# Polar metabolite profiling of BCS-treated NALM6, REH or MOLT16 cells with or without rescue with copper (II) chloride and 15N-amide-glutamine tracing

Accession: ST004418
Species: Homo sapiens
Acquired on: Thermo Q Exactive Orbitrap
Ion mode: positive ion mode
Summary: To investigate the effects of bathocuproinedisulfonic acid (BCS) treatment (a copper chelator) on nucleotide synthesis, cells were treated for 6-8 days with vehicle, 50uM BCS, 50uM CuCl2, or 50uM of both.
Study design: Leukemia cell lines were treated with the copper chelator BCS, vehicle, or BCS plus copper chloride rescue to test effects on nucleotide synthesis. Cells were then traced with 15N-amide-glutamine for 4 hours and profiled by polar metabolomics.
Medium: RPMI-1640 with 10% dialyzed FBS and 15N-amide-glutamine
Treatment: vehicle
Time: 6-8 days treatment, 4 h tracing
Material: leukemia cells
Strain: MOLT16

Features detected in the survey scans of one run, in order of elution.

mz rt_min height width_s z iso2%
430.108 10.84 2.7e5 19 - -
289.066 10.84 2.3e5 27 - -
342.042 10.84 2.3e5 25 - -
517.130 10.84 1.9e5 30 - -
324.058 10.84 1.8e5 13 - -
150.998 10.84 1.6e5 13 - -
346.075 10.84 1.5e5 34 - -
279.081 10.84 1.4e5 31 - -
214.032 10.84 1.2e5 21 - -
392.129 10.84 1.1e5 13 - -
166.065 10.84 1.1e5 16 - -
472.129 10.84 1.0e5 40 - -
491.090 10.84 9.4e4 19 - -
261.021 10.84 8.8e4 7 - -
495.110 10.84 8.7e4 18 - -
222.982 10.84 8.4e4 10 - -
360.091 10.84 7.6e4 18 - -
531.158 10.84 7.5e4 12 - -
362.068 10.91 4.2e5 12 - -
490.088 10.91 2.0e5 12 - -
363.102 10.91 1.4e5 22 - -
205.082 10.91 1.0e5 19 - -
449.090 10.91 9.0e4 7 - -
299.036 10.91 8.9e4 9 - -
318.080 10.94 5.1e5 18 - -
484.129 10.94 5.1e5 18 1 -
269.099 10.94 5.0e5 294 - -
318.092 10.94 4.3e5 16 - -
385.086 10.94 1.9e5 19 - -
345.042 10.94 1.6e5 19 - -
388.047 10.94 1.4e5 28 - -
273.036 10.94 1.4e5 15 - -
277.054 10.94 1.3e5 15 - -
281.037 10.94 1.3e5 12 - -
161.056 10.94 1.2e5 22 - -
370.037 10.94 1.2e5 7 - -
467.100 10.94 1.1e5 12 - -
512.161 10.94 7.7e4 6 - -
388.067 10.94 7.5e4 6 - -
367.097 10.96 6.4e5 35 - -
371.128 10.96 5.9e5 40 - -
448.119 10.96 5.3e5 18 - -
389.079 10.96 5.0e5 13 - -
385.037 10.96 1.5e5 13 - -
326.047 10.96 1.1e5 16 - -
403.037 10.96 8.1e4 6 - -
358.123 10.96 7.8e4 13 - -
136.062 10.99 8.1e5 7 - -
349.086 10.99 7.1e5 18 - -
90.055 10.99 2.2e5 34 - -
288.082 10.99 1.6e5 12 - -
380.081 10.99 1.3e5 30 - -
147.092 10.99 9.5e4 255 - -
482.997 10.99 9.3e4 7 - -
198.149 10.99 7.7e4 31 - -
205.086 11.01 1.0e5 21 - -
229.045 11.03 4.3e5 13 - -
282.081 11.03 2.7e5 19 - -
403.097 11.03 1.9e5 22 - -
186.017 11.03 1.7e5 13 - -
262.074 11.03 1.2e5 15 - -
270.102 11.03 1.1e5 127 - -
330.044 11.03 1.0e5 12 - -
368.099 11.03 9.5e4 28 - -
130.159 11.03 9.4e4 37 - -
489.099 11.03 9.0e4 12 - -
241.045 11.03 8.9e4 15 - -
146.981 11.03 8.7e4 253 - -
313.066 11.06 9.3e5 18 1 -
232.081 11.06 7.1e5 18 - -
320.060 11.06 5.9e5 18 - -
260.076 11.06 5.8e5 15 - -
331.076 11.06 5.8e5 18 - -
338.071 11.06 4.9e5 18 - -
366.101 11.06 4.6e5 15 - -
363.055 11.06 3.8e5 16 - -
259.055 11.06 2.8e5 16 - -
310.076 11.06 2.7e5 40 - -
437.091 11.06 2.7e5 19 - -
274.055 11.06 2.7e5 18 - -
286.055 11.06 2.6e5 13 - -
196.061 11.06 2.1e5 13 - -
379.097 11.06 1.9e5 18 - -
336.103 11.06 1.5e5 25 - -
227.183 11.06 1.5e5 480 - -
365.057 11.06 1.3e5 18 - -
406.096 11.06 1.3e5 41 - -
240.050 11.06 1.1e5 22 - -
116.034 11.06 1.1e5 9 - -
746.096 11.06 9.8e4 15 - -
436.119 11.06 9.5e4 13 - -
198.040 11.06 9.4e4 15 - -
449.122 11.06 9.3e4 19 - -
194.118 11.06 9.2e4 242 - -
279.090 11.06 7.9e4 40 - -
420.331 11.08 3.8e5 436 1 -
275.039 11.08 3.5e5 12 - -
195.077 11.08 3.1e5 24 - -
308.060 11.08 2.5e5 12 - -
589.043 11.08 2.0e5 18 1 -
252.071 11.08 1.8e5 15 - -
329.004 11.08 1.8e5 152 - -
753.965 11.08 1.7e5 16 - -
173.202 11.08 1.7e5 158 - -
139.018 11.08 1.6e5 37 - -
461.358 11.08 1.5e5 43 - -
309.226 11.08 1.4e5 172 - -
335.059 11.08 1.4e5 21 - -
460.203 11.08 1.3e5 101 - -
198.186 11.08 1.3e5 468 - -
251.185 11.08 1.2e5 469 - -
567.061 11.08 1.2e5 12 - -
338.090 11.08 1.2e5 29 - -
181.098 11.08 1.1e5 53 - -
263.076 11.08 1.1e5 30 - -
457.303 11.08 1.1e5 31 - -
177.066 11.08 1.1e5 41 - -
525.030 11.08 9.4e4 7 - -
663.452 11.08 9.0e4 133 - -
171.040 11.08 8.3e4 25 - -
450.135 11.08 8.3e4 12 - -
494.126 11.08 8.1e4 40 - -
230.175 11.08 7.7e4 24 - -
545.960 11.08 7.5e4 15 - -
339.102 11.11 9.7e5 43 1 -
589.009 11.11 7.1e5 10 1 19
303.081 11.11 6.4e5 26 1 -
239.066 11.11 6.2e5 28 - -
422.035 11.11 4.9e5 12 - -
759.969 11.11 4.5e5 22 1 36
180.051 11.11 3.7e5 10 - -
406.005 11.11 2.9e5 10 - -
479.114 11.11 2.7e5 10 - -
239.139 11.11 2.7e5 154 - -
461.103 11.11 2.4e5 10 - -
292.065 11.11 2.2e5 16 - -
242.066 11.11 1.8e5 16 - -
409.107 11.11 1.8e5 35 - -
370.096 11.11 1.7e5 18 - -
627.946 11.11 1.6e5 12 - -
81.999 11.11 1.6e5 9 - -
175.072 11.11 1.5e5 12 - -
333.092 11.11 1.4e5 35 - -
423.124 11.11 1.3e5 24 - -
454.997 11.11 1.1e5 19 - -
200.056 11.11 1.1e5 28 - -
323.079 11.11 1.1e5 44 - -
305.060 11.11 1.1e5 10 - -
194.085 11.11 1.0e5 100 - -
245.193 11.11 1.0e5 492 - -
436.107 11.11 9.8e4 34 - -
350.089 11.11 9.5e4 19 - -
416.081 11.11 9.2e4 22 - -
415.097 11.11 9.1e4 13 - -
241.067 11.11 8.6e4 12 - -
310.110 11.11 8.5e4 16 - -
97.027 11.11 8.3e4 13 - -
291.129 11.13 9.1e5 13 1 -
122.097 11.13 6.1e5 258 - -
246.985 11.13 6.1e5 41 - -
308.097 11.13 6.0e5 28 1 -
352.086 11.13 3.5e5 77 - -
314.107 11.13 3.4e5 24 - -
547.001 11.13 2.7e5 10 - -
551.954 11.13 2.2e5 25 - -
424.108 11.13 2.0e5 19 - -
303.046 11.13 1.9e5 26 - -
305.049 11.13 1.8e5 24 - -
222.061 11.13 1.8e5 19 - -
268.066 11.13 1.7e5 15 - -
441.065 11.13 1.5e5 35 - -
376.086 11.13 1.5e5 12 - -
261.060 11.13 1.5e5 25 - -
200.041 11.13 1.4e5 12 - -
567.968 11.13 1.4e5 25 - -
262.056 11.13 1.4e5 38 - -
191.019 11.13 1.3e5 12 - -
97.029 11.13 1.2e5 12 - -
443.067 11.13 1.1e5 24 - -
894.045 11.13 1.1e5 13 - -
254.086 11.13 1.1e5 40 - -
256.263 11.13 1.1e5 124 - -
315.081 11.13 1.0e5 81 - -
476.102 11.13 9.7e4 9 - -
167.034 11.13 9.1e4 53 - -
450.087 11.13 9.0e4 7 - -
497.125 11.13 9.0e4 19 - -
311.107 11.13 9.0e4 46 - -
229.034 11.13 8.7e4 13 - -
872.073 11.13 8.5e4 15 - -
338.341 11.13 8.0e4 76 - -
236.124 11.16 2.2e5 18 - -
279.070 11.16 1.1e5 15 - -
309.092 11.16 1.0e5 53 - -
81.045 11.18 3.9e5 7 - -
75.100 11.18 8.9e4 12 - -
287.039 11.20 1.5e5 19 - -
348.091 11.20 1.4e5 29 - -
97.991 11.20 1.1e5 26 - -
407.128 11.23 1.9e5 21 - -
350.118 11.23 1.0e5 15 - -
394.077 11.23 9.2e4 50 - -
280.065 11.28 4.3e5 16 - -
317.060 11.28 3.7e5 19 - -
277.066 11.28 3.3e5 32 - -
418.109 11.28 1.4e5 15 - -
381.077 11.28 9.2e4 18 - -
419.093 11.28 8.1e4 18 - -
446.021 11.28 8.0e4 31 - -
387.063 11.30 7.7e5 43 1 -
442.062 11.30 7.2e5 35 - -
335.071 11.30 5.5e5 15 1 -
359.069 11.30 4.1e5 15 - -
363.066 11.30 3.9e5 18 - -
447.018 11.30 3.6e5 30 - -
251.087 11.30 3.5e5 21 - -
382.077 11.30 2.7e5 22 - -
164.056 11.30 2.6e5 13 - -
245.076 11.30 2.5e5 22 - -
206.114 11.30 1.6e5 28 - -
234.041 11.30 1.6e5 50 - -
302.049 11.30 1.5e5 38 - -
136.112 11.30 1.4e5 254 - -
164.128 11.30 1.3e5 41 - -
281.098 11.30 1.0e5 64 - -
469.000 11.30 1.0e5 27 - -
394.107 11.30 9.7e4 36 - -
480.098 11.30 9.5e4 53 - -
377.165 11.30 8.2e4 125 - -
205.155 11.33 1.0e5 12 - -
232.042 11.33 9.7e4 43 - -
434.105 11.33 7.8e4 9 - -
81.045 11.35 4.6e5 7 - -
129.066 11.35 7.6e4 24 - -
211.035 11.38 2.6e5 12 - -
199.036 11.38 1.7e5 13 - -
333.084 11.38 1.0e5 22 - -
403.058 11.38 9.6e4 12 - -
375.052 11.38 8.9e4 31 - -
269.037 11.40 5.0e5 12 - -
391.043 11.40 3.1e5 16 - -
181.025 11.40 2.4e5 10 - -
155.082 11.40 2.0e5 30 - -
375.113 11.40 1.9e5 15 - -
251.068 11.40 8.3e4 49 - -
365.069 11.43 4.2e5 16 - -
307.065 11.43 2.3e5 15 - -
462.992 11.43 1.8e5 31 - -
408.005 11.43 1.1e5 28 - -
504.111 11.43 1.0e5 21 - -
477.099 11.43 1.0e5 39 - -
506.126 11.43 1.0e5 24 - -
330.042 11.43 9.9e4 21 - -
412.961 11.43 9.9e4 21 - -
205.082 11.43 9.9e4 12 - -
277.102 11.45 5.1e5 12 - -
360.112 11.45 3.8e5 13 - -
441.079 11.45 1.8e5 34 - -
495.110 11.45 1.7e5 40 - -
202.035 11.45 1.6e5 16 - -
381.042 11.45 1.2e5 12 - -
170.118 11.45 1.2e5 463 - -
395.996 11.45 1.0e5 27 - -
268.966 11.45 8.5e4 28 - -
243.049 11.45 8.4e4 15 - -
415.097 11.48 1.4e5 16 - -
289.054 11.48 1.3e5 27 - -
363.150 11.48 1.1e5 7 - -
350.154 11.50 3.3e5 13 - -
343.052 11.50 2.8e5 12 - -
470.113 11.50 2.4e5 27 - -
316.065 11.50 1.8e5 34 - -
484.276 11.50 1.5e5 16 - -
513.120 11.50 1.3e5 37 - -
196.983 11.50 1.1e5 25 - -
287.086 11.50 1.1e5 19 - -
172.061 11.50 9.0e4 16 - -
187.001 11.50 9.0e4 12 - -
388.086 11.50 7.5e4 37 - -
189.051 11.53 7.8e5 36 - -
252.993 11.53 5.4e5 30 - -
162.040 11.53 3.2e5 48 - -
475.068 11.53 8.8e4 13 - -
468.016 11.53 7.9e4 18 - -
191.038 11.55 2.6e5 48 1 -
482.997 11.55 2.1e5 25 - -
144.029 11.55 1.8e5 48 - -
446.034 11.55 1.4e5 24 - -
645.129 11.55 1.2e5 16 - -
318.091 11.55 1.1e5 22 - -
303.031 11.55 7.4e4 7 - -
246.001 11.58 7.1e5 33 1 7
207.061 11.58 5.6e5 47 - -
334.076 11.58 5.3e5 37 - -
451.119 11.58 3.6e5 22 1 -
361.086 11.58 2.9e5 25 - -
209.049 11.58 1.7e5 42 - -
163.072 11.58 8.7e4 52 - -
301.052 11.58 8.2e4 16 - -
330.028 11.60 2.8e5 30 - -
329.045 11.60 2.1e5 52 - -
181.009 11.62 7.0e5 27 - -
348.073 11.62 2.0e5 19 - -
334.984 11.62 1.8e5 24 - -
425.083 11.62 1.4e5 24 - -
507.092 11.62 1.0e5 12 - -
407.092 11.62 9.6e4 25 - -
234.077 11.62 8.5e4 30 - -
251.027 11.65 1.7e5 13 - -
183.040 11.65 1.1e5 37 - -
459.088 11.65 1.0e5 42 - -
230.049 11.65 9.7e4 37 - -
236.124 11.67 3.6e5 24 - -
474.085 11.67 2.0e5 19 - -
333.042 11.70 1.2e5 22 - -
186.040 11.70 7.9e4 30 - -
346.087 11.72 4.3e5 18 1 -
226.075 11.72 2.4e5 39 - -
336.092 11.72 2.3e5 21 - -
469.129 11.72 2.3e5 19 - -
437.104 11.72 1.7e5 28 - -
275.050 11.72 1.7e5 13 - -
434.091 11.72 1.3e5 22 - -
485.012 11.72 9.7e4 12 - -
113.023 11.72 8.6e4 13 - -
386.080 11.75 3.9e5 13 - -
740.008 11.75 2.3e5 15 1 22
477.084 11.75 1.9e5 18 - -
274.066 11.75 1.7e5 13 - -
271.053 11.75 1.6e5 31 - -
422.092 11.75 1.5e5 37 - -
452.103 11.75 1.3e5 78 - -
761.985 11.75 1.2e5 18 - -
410.072 11.75 1.1e5 63 - -
410.091 11.75 1.1e5 27 - -
450.087 11.75 9.4e4 36 - -
179.045 11.75 8.4e4 10 - -
229.045 11.77 9.7e5 40 - -
147.029 11.77 7.6e5 42 - -
320.107 11.77 3.0e5 12 - -
238.038 11.77 2.3e5 10 - -
405.074 11.77 2.1e5 16 - -
302.097 11.77 1.8e5 15 - -
444.078 11.77 1.6e5 10 - -
268.066 11.77 1.4e5 19 - -
443.094 11.77 1.4e5 13 - -
449.034 11.77 1.4e5 10 - -
446.092 11.77 1.1e5 12 - -
379.086 11.77 9.1e4 21 - -
291.031 11.77 8.5e4 7 - -
616.159 11.77 8.0e4 12 - -
381.076 11.77 7.7e4 56 - -
231.061 11.80 9.3e5 40 - -
383.092 11.80 5.8e5 37 1 -
233.026 11.80 5.6e5 10 - -
319.076 11.80 4.7e5 18 1 -
174.998 11.80 4.4e5 24 - -
319.065 11.80 3.3e5 86 - -
360.052 11.80 3.2e5 22 - -
211.019 11.80 3.1e5 24 - -
369.052 11.80 2.8e5 48 - -
613.155 11.80 2.5e5 15 1 -
129.018 11.80 2.4e5 45 - -
336.999 11.80 2.4e5 13 - -
419.080 11.80 2.2e5 16 - -
255.008 11.80 2.1e5 24 - -
261.071 11.80 1.8e5 15 - -
445.038 11.80 1.8e5 10 - -
332.044 11.80 1.6e5 12 - -
451.050 11.80 1.3e5 9 - -
398.091 11.80 1.3e5 101 - -
487.028 11.80 1.3e5 19 - -
301.065 11.80 1.3e5 24 - -
467.007 11.80 1.1e5 10 - -
448.050 11.80 1.1e5 13 - -
462.054 11.80 1.1e5 9 - -
746.096 11.80 1.0e5 31 - -
126.019 11.80 9.1e4 40 - -
261.021 11.80 8.8e4 21 - -
348.074 11.82 4.4e5 16 1 -
220.093 11.82 2.0e5 10 - -
437.090 11.82 1.9e5 21 - -
598.000 11.82 1.6e5 24 - -
193.009 11.82 1.5e5 22 - -
641.147 11.82 1.3e5 13 - -
266.026 11.82 1.3e5 12 - -
150.128 11.82 1.1e5 235 - -
326.070 11.82 1.0e5 18 - -
485.125 11.82 9.9e4 28 - -
472.129 11.82 9.1e4 27 - -
336.055 11.82 7.9e4 18 - -
244.045 11.85 7.5e5 13 1 -
443.051 11.85 5.1e5 12 1 -
465.033 11.85 3.3e5 13 1 -
172.024 11.85 2.4e5 31 - -
289.066 11.85 2.3e5 15 - -
226.035 11.85 1.5e5 15 - -
355.097 11.85 1.4e5 22 - -
460.078 11.85 1.0e5 10 - -
240.050 11.85 9.6e4 19 - -
